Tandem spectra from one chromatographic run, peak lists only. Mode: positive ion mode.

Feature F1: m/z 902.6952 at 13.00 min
127.142 4
177.085 3
227.157 10
239.110 3
241.195 5
284.266 4
303.222 5
311.208 3
337.102 100
338.104 32
339.108 7
379.331 4
409.259 3
477.390 4
511.409 3
555.389 3
585.482 41
586.491 17
587.493 3
588.512 4
743.975 3
838.638 3
849.653 4
898.710 5
899.673 8
899.739 5
900.722 7
902.692 39

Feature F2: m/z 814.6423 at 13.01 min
101.095 13
121.095 10
123.116 11
149.127 12
161.118 11
175.131 10
183.101 10
184.071 33
259.243 12
277.825 16
327.223 13
337.093 10
397.233 14
532.409 23
533.426 10
607.473 71
608.475 68
609.474 12
636.590 21
743.436 13
810.570 12
810.644 14
811.607 17
811.671 11
811.774 11
812.586 11
812.691 13
814.649 100

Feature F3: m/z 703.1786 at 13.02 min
115.071 16
117.085 65
157.100 21
157.118 23
166.124 17
175.130 71
186.119 20
215.142 24
233.170 90
244.163 18
273.184 28
291.215 29
307.259 81
308.268 19
331.224 19
365.134 100
389.258 45
409.261 24
438.288 26
447.292 34
483.350 15
505.335 48
563.374 30
621.413 38
622.411 15
679.456 40
700.603 17
701.611 18

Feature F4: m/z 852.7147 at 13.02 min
97.095 2
107.091 3
111.110 3
147.080 2
177.104 2
177.125 3
178.115 2
185.988 2
227.231 5
257.191 3
283.260 100
284.265 30
315.280 3
316.289 3
327.287 6
387.290 3
415.344 4
542.892 3
547.417 3
581.451 5
607.454 2
672.479 2
781.613 3
796.518 3
849.637 4
850.670 4
850.712 3
852.708 29

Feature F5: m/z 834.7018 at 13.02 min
115.071 11
133.090 11
147.045 8
171.112 9
186.119 8
191.173 7
230.200 8
238.102 7
244.160 9
269.259 10
283.247 7
287.241 9
309.275 100
310.275 26
311.280 28
312.284 11
327.197 9
353.310 9
421.282 7
441.344 8
512.416 8
607.475 14
746.396 9
764.579 8
768.594 8
831.620 12
832.578 14
834.696 44

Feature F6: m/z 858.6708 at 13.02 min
158.100 8
175.142 9
177.108 8
195.109 9
205.151 9
233.169 10
273.176 13
284.298 8
285.273 16
286.269 13
368.284 10
371.326 8
389.247 9
417.287 9
447.299 10
467.341 8
505.327 15
517.332 7
549.441 10
554.865 9
582.875 7
621.415 8
720.624 8
788.501 13
854.700 11
855.637 11
856.684 11
858.668 100

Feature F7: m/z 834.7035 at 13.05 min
117.082 8
141.163 7
151.088 7
175.147 11
201.127 6
205.207 6
226.954 6
233.169 6
258.231 6
273.170 6
309.274 100
310.278 21
311.234 6
311.288 23
336.298 7
353.302 6
405.895 6
464.166 7
581.424 7
651.477 6
702.526 7
706.170 8
709.534 7
783.543 7
795.537 7
826.899 6
832.642 10
834.699 40

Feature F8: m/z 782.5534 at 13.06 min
115.073 34
117.087 43
157.118 21
159.134 22
175.129 100
176.137 19
186.121 46
215.144 20
233.171 74
244.162 29
273.186 29
291.216 43
325.213 25
380.251 26
389.252 36
409.263 22
438.284 34
447.293 41
467.312 28
496.329 26
496.832 30
505.338 68
563.377 62
622.426 19
679.460 40
737.499 54
738.506 24
782.564 27

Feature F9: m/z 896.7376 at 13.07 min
107.069 2
133.077 4
183.207 2
264.146 2
271.268 3
279.218 2
283.261 100
284.267 19
315.288 9
327.289 2
337.102 37
338.104 3
353.298 2
365.129 2
379.335 2
413.377 4
415.338 3
419.213 2
585.492 10
586.477 3
624.463 2
697.517 3
763.621 2
784.191 2
880.717 2
893.727 4
894.688 4
896.735 30

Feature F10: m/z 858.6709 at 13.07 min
95.083 8
125.097 7
157.117 8
175.130 12
219.212 7
226.945 16
233.177 7
284.262 10
285.268 13
291.213 9
291.246 7
293.192 8
313.693 7
350.303 7
445.847 7
467.303 7
496.833 12
563.378 9
593.922 7
616.457 8
722.617 10
733.455 7
788.509 10
796.520 9
855.620 8
855.697 12
856.651 7
858.675 100

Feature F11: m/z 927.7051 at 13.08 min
87.041 8
89.056 7
119.081 6
133.083 6
136.087 6
187.148 7
226.948 6
262.250 6
309.274 30
362.918 8
365.132 100
366.136 15
367.137 9
444.313 8
554.468 6
585.476 15
586.478 7
618.959 6
625.445 6
781.600 7
794.610 10
923.768 17
924.759 19
924.832 6
925.036 7
925.677 9
925.754 13
927.704 36

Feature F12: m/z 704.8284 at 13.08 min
115.071 9
117.087 23
157.120 12
175.129 26
186.121 20
215.143 10
233.171 37
244.164 9
273.184 10
291.214 12
313.195 10
365.133 100
366.137 16
380.243 9
389.251 16
409.266 11
438.285 17
447.291 30
496.328 10
505.335 19
525.346 9
554.366 8
563.374 24
619.402 7
621.415 18
622.419 8
679.459 19
680.456 7

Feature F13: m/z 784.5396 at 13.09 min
117.087 100
157.116 45
175.129 93
184.070 36
186.122 38
215.141 51
233.174 51
291.214 47
313.195 35
389.250 41
409.264 56
438.283 41
438.788 40
445.229 35
447.288 73
467.309 64
496.324 57
505.334 51
525.356 53
525.845 43
563.378 38
621.421 59
622.423 34
679.458 68
737.495 82
781.621 36
782.217 42
782.580 48

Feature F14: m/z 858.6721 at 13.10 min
109.099 7
117.084 10
203.166 7
226.948 8
234.179 12
273.190 8
284.258 18
291.213 9
307.259 8
365.147 8
371.240 8
383.242 6
447.293 8
496.339 7
505.337 7
505.411 7
644.454 7
670.976 7
694.644 6
720.627 8
789.527 12
791.525 7
794.623 8
853.574 13
854.719 18
855.705 8
856.650 13
858.671 100

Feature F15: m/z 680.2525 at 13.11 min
337.102 42
338.105 11
339.108 1
365.133 100
366.137 23
367.142 3

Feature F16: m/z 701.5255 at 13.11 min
99.077 27
115.070 17
117.087 100
157.119 35
175.129 98
186.119 17
215.144 25
233.173 69
234.173 18
244.163 26
273.184 30
291.213 31
307.262 20
351.220 22
389.250 53
407.295 19
409.264 23
425.308 19
438.287 21
447.291 58
467.301 17
496.324 17
505.333 66
563.375 29
564.379 19
621.415 47
622.416 22
679.464 40

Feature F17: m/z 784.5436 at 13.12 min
117.087 100
157.118 88
159.133 40
175.129 78
184.069 83
186.121 65
215.144 51
233.170 59
273.182 63
291.215 43
313.196 48
325.217 42
389.248 63
409.263 67
438.284 75
447.290 77
467.304 98
496.326 71
496.830 37
525.350 75
554.369 49
563.377 46
621.414 63
622.417 38
679.466 43
737.501 80
738.497 46
781.580 42

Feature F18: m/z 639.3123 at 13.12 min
125.087 6
153.106 4
158.965 6
162.996 5
183.099 4
195.964 5
199.146 6
201.166 4
239.124 5
258.001 5
261.165 5
288.937 5
295.150 6
301.177 12
325.197 68
326.200 23
337.103 100
338.107 15
353.237 20
354.244 4
380.234 5
398.383 6
409.371 5
581.454 6
591.579 5
636.516 16
637.483 6
637.516 15

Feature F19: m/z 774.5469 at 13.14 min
101.089 10
117.087 32
157.119 18
164.005 14
175.127 19
184.068 44
186.127 13
226.946 16
233.170 22
244.169 9
262.180 8
291.210 16
299.728 12
349.252 13
361.272 13
393.292 10
407.304 9
440.318 9
445.285 9
447.294 8
541.409 12
621.418 12
679.464 10
731.491 11
732.536 13
771.620 13
772.634 21
774.540 100

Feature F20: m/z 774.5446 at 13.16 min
99.077 8
115.070 9
153.049 7
164.003 25
175.128 23
184.070 100
226.944 12
233.072 8
233.092 7
233.118 7
233.169 20
307.303 8
361.275 7
387.285 7
463.213 14
483.348 7
505.332 7
564.381 7
621.423 15
633.514 32
634.519 8
707.382 8
731.493 41
732.494 9
771.597 8
772.547 7
772.600 11
774.536 50

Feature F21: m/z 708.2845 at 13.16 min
115.072 3
117.089 3
184.070 33
233.169 3
331.208 3
365.134 100
366.137 19
367.138 4
389.246 3
409.262 8
409.763 3
438.288 7
447.290 7
467.312 3
467.809 3
468.301 3
496.326 4
505.325 3
507.337 3
525.349 2
525.845 3
563.377 4
621.423 3
679.469 3
705.575 3
706.144 30
706.479 45
706.596 2

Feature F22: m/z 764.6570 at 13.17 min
120.992 7
164.001 10
164.985 8
173.088 7
175.127 11
184.069 48
187.151 7
203.176 8
226.948 18
252.871 6
283.260 100
284.263 14
310.272 6
337.106 8
352.895 7
439.210 6
446.707 7
451.261 6
463.310 7
577.521 17
603.533 16
626.510 8
631.466 9
706.476 14
720.476 7
761.606 13
762.610 8
764.659 11

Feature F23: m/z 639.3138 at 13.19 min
133.085 7
159.971 6
177.107 6
203.176 6
216.918 7
226.946 8
284.108 6
297.081 7
300.894 13
301.174 7
310.330 8
310.827 9
311.238 6
321.915 6
325.195 84
326.165 6
326.195 22
337.101 100
337.311 6
338.101 25
339.110 10
351.186 6
365.131 14
369.782 6
395.417 6
412.181 9
593.611 10
637.516 12

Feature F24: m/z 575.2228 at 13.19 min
107.943 3
109.096 6
142.932 2
157.917 5
158.953 2
164.922 3
190.015 4
226.946 6
233.076 5
260.089 3
261.107 52
262.111 14
270.883 3
280.883 3
300.139 3
313.197 3
331.175 4
337.101 100
338.103 19
339.107 4
347.689 3
347.716 3
365.135 54
366.135 11
367.102 4
367.135 2
409.184 3
573.291 2

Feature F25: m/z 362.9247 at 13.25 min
90.974 8
90.985 8
105.030 100
106.033 16
108.035 8
122.102 10
131.058 6
150.064 7
158.960 18
159.966 5
163.068 17
164.075 13
186.086 5
198.122 4
214.096 7
216.128 7
241.105 4
258.161 7
307.133 5
319.169 8
321.152 6
322.205 8
361.192 5

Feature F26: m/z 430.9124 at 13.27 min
90.971 100
99.038 6
158.961 55
161.048 4
164.924 6
166.913 5
182.897 8
223.097 6
224.016 4
226.945 16
232.903 6
300.911 6
311.192 6
314.269 7
322.145 5
327.146 5
365.124 4
368.179 5
375.183 7
375.237 8
388.189 5
400.184 5

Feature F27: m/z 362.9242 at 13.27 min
90.974 13
105.030 100
106.030 7
108.041 9
124.937 7
158.960 26
163.071 56
182.068 9
215.115 6
226.946 18
241.096 5
292.150 7
304.128 7
343.165 8
361.169 8
361.227 7

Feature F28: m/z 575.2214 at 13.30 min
89.054 7
111.066 4
131.064 3
133.081 13
144.073 4
158.960 3
161.042 3
177.112 8
197.085 4
226.943 4
232.908 3
233.075 4
261.107 44
262.105 8
282.191 2
283.175 4
303.885 3
337.102 100
338.105 29
339.111 3
365.132 56
365.205 3
366.137 7
367.162 3
394.209 3
437.235 4
439.890 2
525.286 4

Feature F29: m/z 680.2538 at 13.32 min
89.055 1
133.080 2
177.108 2
337.103 48
338.107 9
339.109 3
365.133 100
366.138 22
367.140 3
538.519 1

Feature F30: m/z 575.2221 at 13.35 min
89.055 2
117.082 2
133.081 4
168.103 3
177.112 2
183.051 2
205.064 3
221.129 2
226.943 3
230.138 2
233.077 3
235.115 2
239.150 2
261.107 41
262.114 6
282.192 2
337.102 100
338.108 24
364.807 2
365.136 44
366.134 18
367.130 2
380.897 2
409.099 2
420.725 2
424.866 2
506.771 2
520.236 2

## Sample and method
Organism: Homo sapiens
Instrument: maXis
Study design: Swab samples from pediatric cystic fibrosis patients were profiled by LC-MS/MS for metabolomics.
Clinical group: pediatric cystic fibrosis
Method: maXis LC-MS/MS
Data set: Pediatric CF samples
